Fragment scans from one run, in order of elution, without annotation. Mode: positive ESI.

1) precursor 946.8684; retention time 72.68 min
647.6652, 100 / 673.6901, 69 / 930.0129, 53 / 577.5848, 47 / 591.5651, 44 / 563.5355, 41 / 633.6311, 41 / 619.7142, 40 / 645.6182, 40 / 661.6729, 27
605.6395, 23 / 659.7195, 18 / 617.7151, 15 / 631.7028, 14 / 663.6337, 12 / 675.6817, 11 / 701.7742, 10 / 549.5970, 9 / 664.7501, 8 / 635.6781, 8
613.6154, 8 / 687.7738, 7 / 589.6895, 6 / 662.6991, 5 / 615.6091, 4 / 665.6072, 3 / 614.6804, 3 / 603.6667, 3

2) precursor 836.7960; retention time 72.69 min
775.9774, 100 / 794.6533, 83 / 404.2490, 59 / 778.0438, 56 / 825.1688, 55 / 580.4016, 52 / 762.7869, 50 / 806.0350, 47 / 724.5134, 46 / 707.7656, 43
564.5378, 36 / 832.6678, 33 / 690.7588, 26 / 468.6717, 21 / 819.7316, 8

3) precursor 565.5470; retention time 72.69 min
95.0843, 100 / 282.2750, 92 / 310.3056, 91 / 109.0997, 83 / 97.0999, 80 / 123.1150, 40 / 111.1152, 39 / 299.3002, 28 / 327.3309, 28 / 239.2330, 25
137.1302, 22 / 281.2910, 21 / 309.3215, 18 / 113.1306, 16 / 151.1460, 14 / 297.2745, 12 / 125.1304, 12 / 98.1026, 12 / 99.1160, 9 / 121.0995, 9
267.2657, 9 / 269.1301, 8 / 181.0913, 7 / 547.5095, 7 / 210.1521, 7 / 136.1193, 7 / 96.0843, 7 / 127.0447, 7 / 384.8779, 6 / 276.0140, 6
271.8630, 6 / 184.0161, 6 / 223.2475, 5

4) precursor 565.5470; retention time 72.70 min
309.2827, 100 / 183.2116, 48 / 281.2669, 40 / 123.1387, 32 / 155.1878, 25 / 141.1047, 24 / 169.1871, 20 / 325.3011, 20 / 291.2543, 19 / 137.1444, 18
127.1343, 17 / 239.2475, 17 / 249.2918, 12 / 298.9664, 12 / 264.3268, 11 / 547.5826, 9 / 267.2296, 9 / 489.4325, 8 / 257.2547, 8 / 522.6193, 7
165.1755, 7 / 251.2155, 7 / 508.7107, 7 / 523.5143, 6 / 548.4197, 6 / 357.3229, 6 / 292.0048, 6 / 546.5184, 6 / 545.6482, 5 / 211.1742, 5
149.0595, 5 / 425.3967, 5 / 336.4137, 5 / 530.2745, 4 / 365.2907, 4 / 179.1471, 4

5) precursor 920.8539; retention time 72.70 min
647.5878, 100 / 619.5564, 83 / 621.5725, 60 / 95.0843, 52 / 109.0997, 45 / 591.5250, 40 / 605.5418, 40 / 633.5724, 39 / 607.5563, 32 / 97.0999, 31
123.1151, 26 / 593.5416, 25 / 579.5261, 18 / 577.5096, 18 / 239.2334, 17 / 111.1152, 17 / 661.6035, 16 / 137.1305, 16 / 265.2487, 16 / 565.5088, 16
551.4940, 15 / 675.6176, 13 / 135.1149, 12 / 537.4783, 11 / 121.0995, 11 / 563.4941, 11 / 184.0700, 10 / 549.4786, 9 / 635.5873, 8 / 649.5995, 8
149.1301, 7 / 267.2649, 7 / 279.2631, 6 / 125.1307, 6 / 151.1455, 5 / 523.4634, 5

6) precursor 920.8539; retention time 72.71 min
635.5623, 100 / 587.6360, 94 / 664.7897, 81 / 647.7393, 79 / 663.9183, 79 / 619.6608, 74 / 565.6400, 74 / 588.8118, 73 / 638.6183, 69 / 593.6925, 54
592.6847, 50

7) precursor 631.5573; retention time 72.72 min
95.0843, 100 / 631.5552, 100 / 109.0997, 75 / 97.0999, 58 / 121.0995, 58 / 135.1149, 54 / 123.1152, 32 / 111.1153, 29 / 149.1303, 28 / 265.2487, 24
293.2793, 21 / 107.0841, 21 / 93.0687, 19 / 247.2382, 13 / 137.1306, 12 / 163.1458, 12 / 275.2696, 10 / 151.1461, 9 / 165.1618, 7 / 125.1309, 5
125.0944, 5 / 153.1252, 4 / 139.1098, 4 / 177.1611, 4 / 99.0790, 4 / 205.1923, 4 / 179.1770, 4 / 111.0788, 3 / 127.1098, 3 / 167.1402, 3
113.0945, 3 / 191.1767, 3 / 97.0637, 3 / 91.0531, 3 / 219.2068, 3 / 193.1915, 2

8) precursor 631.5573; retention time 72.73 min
293.2296, 100 / 265.2134, 67 / 557.6184, 34 / 349.3477, 29 / 275.2361, 25 / 321.3727, 24 / 247.2327, 16 / 341.3877, 13 / 575.5557, 9 / 375.3673, 9
135.0456, 7 / 301.3304, 7 / 149.1116, 6 / 163.2014, 6 / 539.6006, 6 / 613.5375, 5 / 151.1520, 4 / 339.2794, 4 / 219.1749, 4 / 179.1861, 4
177.1514, 4 / 323.3330, 4 / 303.3472, 4 / 175.1935, 4 / 313.3488, 4 / 319.3272, 3 / 331.2250, 3 / 165.1926, 3 / 237.1010, 3 / 239.1701, 3
195.1480, 3 / 251.2490, 3 / 351.2328, 3 / 223.1318, 3 / 273.3077, 3 / 189.1312, 3

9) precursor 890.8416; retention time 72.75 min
617.6777, 100 / 591.7158, 70 / 563.6071, 67 / 873.9465, 59 / 605.5609, 45 / 603.5417, 28 / 577.6960, 26 / 591.0562, 24 / 837.9386, 21 / 874.6305, 19
555.4669, 19 / 849.1893, 15 / 635.0064, 14 / 633.6124, 14 / 778.1577, 14 / 855.2183, 12 / 835.6866, 11 / 639.2452, 7 / 873.1984, 6 / 408.9892, 4

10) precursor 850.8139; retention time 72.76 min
817.1526, 100 / 594.6516, 94 / 833.9573, 74 / 593.8275, 49 / 810.9723, 39 / 655.6920, 38 / 832.9023, 32 / 726.5580, 32 / 817.8566, 32 / 809.9674, 29
621.5792, 29 / 564.7257, 27 / 372.1884, 23 / 809.0111, 21 / 792.8672, 19 / 538.5760, 18 / 527.2615, 15 / 566.7906, 14

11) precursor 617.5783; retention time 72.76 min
97.1000, 100 / 111.1154, 50 / 95.0843, 27 / 109.0998, 20 / 123.1153, 10 / 125.1308, 10 / 617.5830, 10 / 121.0996, 10 / 135.1150, 9 / 149.1304, 6
137.1305, 5 / 107.0842, 5 / 293.2799, 4 / 93.0688, 4 / 163.1457, 3 / 351.3203, 3 / 151.1462, 3 / 177.1609, 3 / 307.2951, 2

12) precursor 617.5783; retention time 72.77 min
307.2326, 100 / 335.2984, 97 / 317.3646, 55 / 289.3262, 53 / 351.3407, 23 / 177.0760, 18 / 191.1292, 16 / 363.3611, 15 / 135.0551, 14 / 205.1871, 13
163.1323, 12 / 349.3482, 12 / 599.5875, 11 / 149.0835, 10 / 137.0900, 10 / 223.2189, 10 / 279.2618, 8 / 233.2304, 7 / 151.1469, 7 / 165.1051, 7
265.2396, 6 / 345.4026, 6 / 249.2923, 6 / 491.5370, 6 / 323.2597, 6 / 377.3824, 5 / 221.1390, 4 / 275.2537, 4 / 209.1523, 4 / 261.3082, 4
281.2787, 4 / 251.2037, 4 / 219.2508, 4 / 195.1384, 3 / 263.3157, 3 / 321.2841, 3

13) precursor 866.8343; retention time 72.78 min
849.8920, 100 / 593.6115, 89 / 848.8285, 89 / 592.5720, 64 / 565.6111, 54 / 611.5554, 36 / 583.5564, 32 / 563.4933, 27 / 585.6621, 25 / 567.6956, 21
566.7053, 21 / 807.6923, 18 / 523.4902, 18 / 561.5692, 17 / 807.0394, 17 / 613.8613, 16 / 591.6351, 15 / 564.4734, 14 / 847.8335, 14 / 589.6954, 14
579.5421, 14 / 607.6295, 14 / 810.8589, 13 / 834.6765, 12 / 609.3665, 11 / 754.7419, 11 / 831.3177, 11 / 557.4827, 10 / 830.4235, 10 / 772.3843, 8
649.8131, 7 / 366.2696, 7 / 676.6002, 7 / 844.2380, 7 / 556.7014, 7 / 781.0270, 7

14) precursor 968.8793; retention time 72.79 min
951.0056, 100 / 950.2993, 73 / 908.7047, 69 / 952.0795, 66 / 949.4554, 30 / 641.7457, 28 / 686.6448, 26 / 911.1409, 26 / 659.9719, 21 / 912.9849, 20
591.5747, 19 / 685.8090, 18 / 557.6946, 16 / 590.5006, 16 / 647.5669, 15 / 883.7372, 14 / 896.9374, 14 / 909.8260, 13 / 620.2146, 13 / 353.3055, 13
504.0154, 12 / 712.6318, 12 / 923.1533, 11 / 574.2916, 10 / 410.3207, 10 / 810.8176, 10 / 404.0211, 10 / 879.3945, 10 / 894.3115, 9 / 907.1412, 9
639.4580, 9 / 899.0066, 9 / 911.8314, 9 / 660.6349, 9 / 795.6593, 9 / 684.6898, 8

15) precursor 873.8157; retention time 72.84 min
184.0707, 100 / 97.1000, 34 / 111.1155, 20 / 257.2438, 16 / 95.0844, 16 / 109.0998, 12 / 185.0743, 10 / 873.8049, 8 / 123.1151, 8 / 135.1149, 7
121.0995, 6 / 149.1305, 6 / 125.1308, 6 / 285.2745, 5 / 265.2485, 5 / 247.2386, 5 / 153.1254, 4 / 293.2802, 4 / 137.1307, 4 / 163.1456, 4
605.5400, 3 / 229.2128, 3 / 139.1096, 3 / 167.1411, 3 / 177.1619, 3 / 617.5720, 3 / 107.0842, 3 / 125.0943, 3 / 124.9977, 3 / 93.0687, 3
111.0794, 3 / 591.5597, 2 / 97.0632, 2 / 191.1772, 2

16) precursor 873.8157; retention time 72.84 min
617.6086, 100 / 591.6053, 71 / 563.5697, 56 / 605.5847, 18 / 589.5785, 15 / 631.6295, 13 / 603.6254, 10 / 619.6470, 8 / 645.7277, 7 / 577.6105, 6
349.2994, 5 / 599.7238, 4 / 855.8473, 4 / 535.6012, 3 / 321.3558, 3 / 537.5530, 3 / 618.3740, 3 / 549.6407, 3

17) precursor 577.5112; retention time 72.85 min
577.5099, 100 / 95.0843, 50 / 109.0997, 34 / 97.0999, 22 / 265.2488, 19 / 135.1148, 18 / 121.0994, 17 / 123.1151, 17 / 239.2333, 12 / 111.1153, 10
149.1303, 9 / 137.1305, 8 / 247.2383, 7 / 151.1461, 5 / 107.0841, 5 / 165.1611, 5 / 163.1460, 4 / 93.0686, 3 / 125.1305, 3 / 221.2228, 2
111.0789, 2 / 153.1249, 2 / 179.1763, 1 / 99.0791, 1 / 177.1619, 1 / 113.0945, 1 / 139.1097, 1 / 191.1768, 1 / 97.0636, 1

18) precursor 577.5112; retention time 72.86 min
265.2133, 100 / 239.1367, 43 / 321.3358, 23 / 247.2844, 22 / 503.5885, 18 / 313.2268, 11 / 135.0582, 9 / 136.9845, 8 / 297.3380, 7 / 165.2038, 6
191.1361, 5 / 121.1071, 5 / 163.1641, 5 / 521.5890, 5 / 211.1874, 5 / 339.4049, 5 / 293.2012, 4 / 151.0481, 4 / 149.0307, 4 / 123.0998, 4
559.6961, 4 / 138.9052, 4 / 240.2548, 3 / 266.1942, 3 / 141.1310, 3 / 187.1857, 3 / 322.3313, 2 / 181.0603, 2

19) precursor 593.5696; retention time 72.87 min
97.0999, 100 / 593.5729, 60 / 95.0843, 50 / 111.1155, 42 / 98.1032, 34 / 109.0998, 27 / 265.2496, 19 / 135.1149, 16 / 96.0875, 16 / 266.2522, 15
99.1151, 14 / 310.3079, 12 / 123.1149, 12 / 112.1187, 12 / 137.1305, 11 / 163.1459, 10 / 121.0996, 10 / 248.2411, 9 / 125.1306, 8 / 136.1189, 8
110.1027, 8 / 124.1198, 7 / 591.5340, 7 / 122.1025, 7 / 427.1606, 6 / 149.1305, 6 / 247.2388, 5 / 217.0036, 5 / 323.2861, 5 / 577.3873, 5
373.9001, 5 / 326.3026, 4 / 149.1395, 4

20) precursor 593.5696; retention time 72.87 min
310.2869, 100 / 309.2952, 73 / 253.3016, 41 / 336.3557, 39 / 291.3625, 39 / 307.2939, 38 / 292.3198, 36 / 323.2506, 33 / 282.2762, 32 / 184.2037, 31
183.2310, 30 / 311.3372, 27 / 318.2260, 25 / 254.2719, 24 / 290.3628, 23 / 267.2715, 21 / 350.2736, 19 / 349.3484, 17 / 194.1233, 16 / 335.3224, 16
325.3548, 15 / 327.4075, 14 / 155.1346, 13 / 324.1910, 13 / 337.3549, 13 / 141.1857, 12 / 294.2377, 12 / 353.3070, 12 / 247.3106, 11 / 150.0908, 11
283.2593, 10 / 170.1383, 9 / 345.3496, 9 / 198.1459, 9 / 322.3530, 9 / 352.3596, 8

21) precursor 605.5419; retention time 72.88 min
95.0843, 100 / 109.0997, 60 / 97.0999, 46 / 121.0995, 31 / 135.1149, 27 / 123.1152, 24 / 111.1154, 18 / 93.0687, 14 / 107.0842, 13 / 149.1304, 12
137.1306, 9 / 605.5347, 8 / 265.2500, 5 / 151.1456, 5 / 163.1459, 4 / 97.0636, 3 / 111.0789, 2 / 125.1305, 2 / 275.2670, 2 / 153.1257, 2
293.2790, 2

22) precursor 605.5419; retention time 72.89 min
293.3129, 100 / 265.2336, 51 / 239.2213, 38 / 349.2920, 30 / 531.6030, 19 / 321.3487, 19 / 275.2920, 16 / 313.3424, 11 / 221.1568, 10 / 266.2490, 9
165.1520, 6 / 549.7202, 6 / 341.1943, 5 / 247.2830, 5 / 163.1910, 5 / 193.1748, 5 / 237.1847, 4 / 137.0764, 4 / 151.0822, 4 / 322.3564, 4
367.4050, 4 / 248.2465, 3 / 323.3475, 3 / 191.1720, 3 / 223.1814, 3 / 350.4032, 3 / 276.2800, 3 / 233.2695, 3 / 303.2315, 2 / 257.3233, 2
153.0468, 2 / 513.5846, 2 / 377.2541, 2

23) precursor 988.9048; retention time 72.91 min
689.6259, 100 / 688.6215, 80 / 604.5304, 44 / 605.5317, 36 / 95.0844, 33 / 109.0998, 21 / 687.6174, 20 / 265.2489, 19 / 135.1148, 18 / 121.0994, 17
97.1001, 17 / 603.5237, 16 / 266.2529, 13 / 111.1155, 13 / 661.5940, 13 / 350.3429, 11 / 660.5884, 10 / 123.1152, 10 / 715.6385, 10 / 349.3439, 9
149.1305, 8 / 96.0875, 8 / 578.5137, 8 / 110.1027, 7 / 579.5157, 7 / 247.2395, 7 / 98.1032, 7 / 632.5571, 6 / 136.1184, 6 / 633.5662, 6
339.2829, 6 / 714.6384, 5 / 93.0686, 5 / 124.1184, 5 / 248.2425, 4 / 717.6527, 4

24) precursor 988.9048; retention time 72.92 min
688.6855, 100 / 689.7028, 96 / 971.9686, 57 / 604.6135, 57 / 687.7228, 38 / 605.6272, 34 / 603.6268, 27 / 971.0176, 27 / 632.6327, 16 / 660.7705, 13
661.7341, 13 / 715.7872, 8 / 714.7692, 8 / 579.6508, 7 / 577.6749, 7 / 633.6228, 7 / 578.7068, 6 / 716.8303, 6 / 954.0630, 6 / 606.6742, 4
607.5240, 4 / 659.7250, 3 / 953.0192, 3 / 686.6972, 3 / 631.6976, 3 / 575.6929, 3 / 690.6497, 2

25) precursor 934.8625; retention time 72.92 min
661.7051, 100 / 896.9965, 60 / 633.5964, 55 / 678.8031, 33 / 579.6005, 32 / 933.3492, 25 / 917.7631, 25 / 764.7695, 25 / 737.7993, 21 / 629.5257, 18
918.6917, 18 / 822.8373, 18 / 723.8594, 17 / 650.6874, 17 / 916.0355, 17 / 681.7647, 14 / 569.4490, 13 / 916.6515, 11 / 566.6222, 9 / 587.7674, 8
635.6228, 8 / 605.8773, 7 / 830.6812, 7 / 674.3326, 6 / 905.5811, 4 / 329.1044, 3

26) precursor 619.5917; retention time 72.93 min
97.1000, 100 / 111.1153, 41 / 95.0844, 41 / 109.0999, 25 / 619.6002, 18 / 123.1153, 14 / 135.1148, 12 / 121.0993, 10 / 98.1035, 9 / 125.1306, 9
149.1310, 7 / 93.0691, 4 / 445.2469, 4 / 209.0190, 3 / 568.4749, 3 / 99.1158, 3 / 242.1479, 3 / 162.1278, 3 / 564.6021, 3 / 533.8630, 3
96.9044, 3 / 114.1256, 3

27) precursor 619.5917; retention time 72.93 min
363.3950, 100 / 335.3082, 38 / 281.3523, 28 / 179.1803, 24 / 165.1170, 21 / 247.3059, 21 / 379.3334, 21 / 336.3821, 20 / 309.2443, 19 / 293.3450, 19
279.2588, 17 / 489.5670, 16 / 545.4459, 15 / 583.8287, 14 / 169.1554, 12 / 323.2914, 12 / 366.3613, 11 / 337.7400, 11 / 236.2780, 10 / 526.9826, 10
362.3702, 10 / 149.1343, 10 / 155.1205, 9 / 353.6906, 9 / 151.1675, 9 / 601.6483, 9 / 239.2299, 9 / 205.1887, 8 / 208.9709, 8 / 254.3211, 7
576.9302, 7 / 280.0582, 6 / 196.1958, 5 / 313.3113, 5 / 233.1083, 5 / 194.1093, 5

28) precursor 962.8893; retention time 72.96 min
663.6095, 100 / 689.6255, 84 / 662.6070, 75 / 578.5139, 70 / 579.5163, 61 / 688.6215, 52 / 95.0843, 48 / 109.0997, 33 / 577.5109, 33 / 661.5991, 31
97.1000, 27 / 265.2487, 18 / 606.5419, 17 / 123.1153, 17 / 266.2528, 15 / 350.3435, 15 / 635.5811, 15 / 135.1150, 15 / 660.5906, 14 / 239.2335, 14
605.5377, 14 / 349.3426, 14 / 111.1154, 14 / 96.0877, 13 / 607.5482, 13 / 634.5758, 11 / 121.0996, 10 / 633.5660, 9 / 110.1031, 9 / 687.6164, 8
550.4794, 8 / 604.5305, 7 / 717.6529, 6 / 124.1184, 6 / 240.2386, 6 / 149.1298, 6

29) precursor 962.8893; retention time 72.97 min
662.7300, 100 / 663.6907, 100 / 578.5760, 96 / 689.6783, 85 / 579.5807, 80 / 945.9436, 72 / 688.7067, 57 / 577.5759, 38 / 661.6864, 36 / 606.6284, 22
634.6523, 20 / 660.6690, 18 / 635.7402, 18 / 607.6198, 17 / 605.5992, 15 / 687.6965, 11 / 633.5985, 11 / 550.5820, 9 / 604.6536, 9 / 944.9592, 8
551.5181, 7 / 690.7654, 6 / 691.7027, 6 / 580.6359, 5 / 716.7095, 5 / 659.7710, 4 / 603.6777, 4 / 632.6156, 4 / 552.6614, 4 / 928.0150, 3
717.8761, 3 / 664.5042, 3 / 549.6874, 2 / 576.6599, 2 / 553.5212, 2

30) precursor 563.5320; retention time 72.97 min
563.5319, 100 / 97.1000, 49 / 111.1154, 31 / 95.0844, 17 / 109.0998, 13 / 265.2491, 8 / 123.1151, 7 / 135.1148, 6 / 121.0996, 6 / 125.1311, 6
323.2898, 6 / 149.1309, 4 / 297.2740, 4 / 99.1161, 3 / 137.1306, 3 / 113.1313, 3 / 239.2324, 3 / 307.2916, 3 / 289.2826, 2 / 247.2391, 2
97.0629, 2 / 177.1603, 2 / 151.1456, 2 / 531.6533, 2 / 419.2296, 2 / 445.2902, 2 / 554.4211, 2 / 430.9287, 2 / 91.0567, 1 / 102.8558, 1
212.0388, 1

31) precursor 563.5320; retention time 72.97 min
307.2803, 100 / 281.3059, 45 / 289.2063, 39 / 323.2001, 26 / 225.2852, 25 / 545.5349, 16 / 219.2448, 13 / 263.2726, 12 / 169.1111, 12 / 163.0815, 10
193.1681, 9 / 135.0658, 8 / 177.1647, 8 / 183.2035, 8 / 155.1587, 8 / 149.1834, 7 / 139.1357, 7 / 151.1564, 7 / 121.1267, 6 / 137.0749, 6
141.1215, 5 / 191.0779, 5 / 179.1660, 5 / 205.1035, 4 / 290.1532, 4 / 247.2985, 4 / 291.0231, 4 / 527.5566, 4 / 308.1497, 4 / 321.3040, 4
487.5107, 3 / 277.3118, 3 / 211.2521, 3 / 237.1335, 2 / 165.1500, 2 / 536.5372, 2

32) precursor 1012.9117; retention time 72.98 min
713.6342, 100 / 603.5256, 49 / 95.0843, 32 / 109.0998, 24 / 265.2487, 23 / 685.6028, 23 / 631.5564, 18 / 135.1149, 18 / 121.0996, 15 / 97.1000, 14
123.1152, 13 / 629.5415, 12 / 687.6194, 11 / 715.6506, 11 / 149.1304, 10 / 601.5116, 10 / 111.1154, 8 / 247.2385, 7 / 339.2847, 6 / 137.1306, 6
107.0842, 6 / 375.3569, 6 / 93.0687, 6 / 659.5892, 5 / 163.1460, 5 / 151.1461, 5 / 657.5684, 4 / 293.2794, 4 / 349.3407, 3 / 165.1613, 3
133.0994, 3 / 177.1615, 3 / 263.2333, 3 / 357.3467, 3 / 691.6391, 3 / 347.3261, 3

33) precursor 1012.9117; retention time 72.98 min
713.7291, 100 / 996.0062, 65 / 603.6182, 42 / 685.6915, 26 / 631.6290, 20 / 629.5527, 15 / 687.7159, 10 / 715.8309, 10 / 601.6323, 10 / 977.9220, 7
995.1458, 7 / 690.7780, 7 / 659.6774, 7 / 691.7717, 5 / 657.6910, 4 / 711.7660, 3 / 689.7427, 3 / 741.7850, 2

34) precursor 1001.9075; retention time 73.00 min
673.6910, 100 / 984.0314, 86 / 983.2162, 51 / 691.7325, 27 / 942.8419, 22 / 919.2148, 21 / 927.8993, 20 / 974.5365, 20 / 649.5823, 19 / 635.8944, 15
689.8126, 15 / 674.7101, 14 / 729.8470, 14 / 450.6861, 13 / 731.8444, 13 / 424.1010, 13 / 720.4872, 13 / 685.5805, 13 / 645.7516, 12 / 953.2650, 12
353.1768, 12 / 969.7521, 12 / 814.7830, 12 / 294.1498, 12 / 579.3418, 11 / 940.8729, 11 / 735.6238, 11 / 616.4957, 11 / 901.4651, 10 / 442.3851, 10
692.8662, 10 / 426.0446, 9 / 337.2544, 9 / 486.5028, 9 / 811.3838, 9 / 575.5913, 9

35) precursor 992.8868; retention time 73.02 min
400.9918, 100 / 398.9895, 99 / 640.9663, 80 / 622.9583, 66 / 688.6208, 57 / 399.9904, 52 / 710.6051, 44 / 687.6158, 44 / 709.5997, 39 / 626.5125, 37
316.8986, 26 / 625.5102, 23 / 604.5302, 22 / 314.8966, 22 / 603.5246, 21 / 315.8969, 21 / 816.9813, 16 / 97.0998, 12 / 278.8160, 11 / 663.4858, 11
623.9528, 11 / 557.3315, 10 / 95.0836, 10 / 517.3203, 10 / 591.5218, 10 / 434.7065, 10 / 960.4462, 9 / 198.8877, 9 / 166.9660, 9 / 608.8939, 9
476.0582, 9 / 506.9258, 9 / 136.8516, 8 / 612.7861, 8 / 435.8509, 8 / 251.0968, 8

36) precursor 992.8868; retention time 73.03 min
709.6880, 100 / 625.5406, 60 / 710.6978, 43 / 626.6083, 18 / 681.7323, 16 / 711.7375, 14 / 735.6810, 13 / 687.6769, 12 / 597.5597, 11 / 627.6215, 8
707.7039, 8 / 737.7805, 8 / 975.4471, 6 / 600.6397, 6 / 709.0862, 5 / 599.5286, 5 / 736.7999, 5 / 653.5629, 5 / 957.1229, 4 / 738.7249, 4
654.6611, 3 / 712.5725, 3

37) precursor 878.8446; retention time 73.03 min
184.0705, 100 / 606.5425, 17 / 580.5254, 14 / 578.5129, 9 / 579.5153, 8 / 109.0993, 8 / 95.0845, 6 / 146.9799, 6 / 116.8421, 5 / 383.8108, 5
102.9789, 5 / 152.8476, 5 / 93.0769, 5 / 113.0022, 5 / 106.8833, 5 / 147.0204, 5 / 424.0352, 5 / 787.6512, 4 / 227.9225, 4 / 107.0855, 4
193.8471, 4 / 220.9422, 4 / 104.9249, 4 / 177.8532, 4 / 107.8990, 4

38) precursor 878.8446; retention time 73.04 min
853.9725, 100 / 833.2955, 87 / 820.6721, 68 / 617.6882, 58 / 848.6926, 52 / 871.2949, 49 / 866.1409, 48 / 577.4825, 48 / 569.5418, 43 / 687.6681, 38
821.8179, 37 / 595.7988, 34 / 578.4979, 30 / 501.2774, 26 / 861.6503, 25 / 491.2041, 23 / 862.7859, 23 / 809.8384, 23 / 794.3329, 19 / 430.1440, 9

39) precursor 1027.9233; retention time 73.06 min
1027.9208, 100 / 1009.9453, 56 / 1009.0195, 35 / 1010.8402, 30 / 997.9734, 23 / 420.4697, 13 / 658.7981, 10 / 998.9542, 9 / 757.7196, 9 / 967.9022, 8
991.8453, 8 / 421.6965, 7 / 1005.0513, 6 / 630.8481, 6 / 969.1140, 6 / 388.1026, 6 / 970.0040, 5 / 406.4993, 5 / 671.7505, 5 / 955.0059, 5
686.9172, 5 / 426.1450, 4 / 742.8524, 4 / 966.1982, 4 / 562.3748, 4 / 660.6689, 4 / 733.2720, 4 / 947.2095, 4 / 536.3165, 4 / 578.6160, 4
784.4701, 4 / 683.6332, 4 / 972.2048, 4 / 990.0427, 4 / 672.8715, 3 / 996.0522, 3

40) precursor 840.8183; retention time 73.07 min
788.0337, 100 / 804.8730, 38 / 823.6498, 30 / 597.4707, 30 / 515.3774, 25 / 822.7725, 16 / 806.8018, 14 / 836.8962, 14 / 816.9741, 12 / 487.4516, 12
686.1315, 11 / 642.0002, 9 / 826.1361, 8 / 531.3737, 8 / 380.2817, 7

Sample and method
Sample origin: Homo sapiens
Acquired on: LTQ Orbitrap Velos
Study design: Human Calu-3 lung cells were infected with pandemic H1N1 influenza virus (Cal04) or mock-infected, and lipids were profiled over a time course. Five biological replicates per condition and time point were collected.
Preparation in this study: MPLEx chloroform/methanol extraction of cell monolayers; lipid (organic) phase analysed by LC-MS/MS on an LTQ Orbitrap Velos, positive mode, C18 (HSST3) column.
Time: 0 h
Strain: Calu-3
Extract: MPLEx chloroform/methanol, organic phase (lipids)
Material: cultured lung cells, lipid extract
Method: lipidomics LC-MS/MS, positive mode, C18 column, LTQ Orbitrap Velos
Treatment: pandemic H1N1 influenza virus (Cal04)
Data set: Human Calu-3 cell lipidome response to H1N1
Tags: omics, lipidomics, H7N9
Accession: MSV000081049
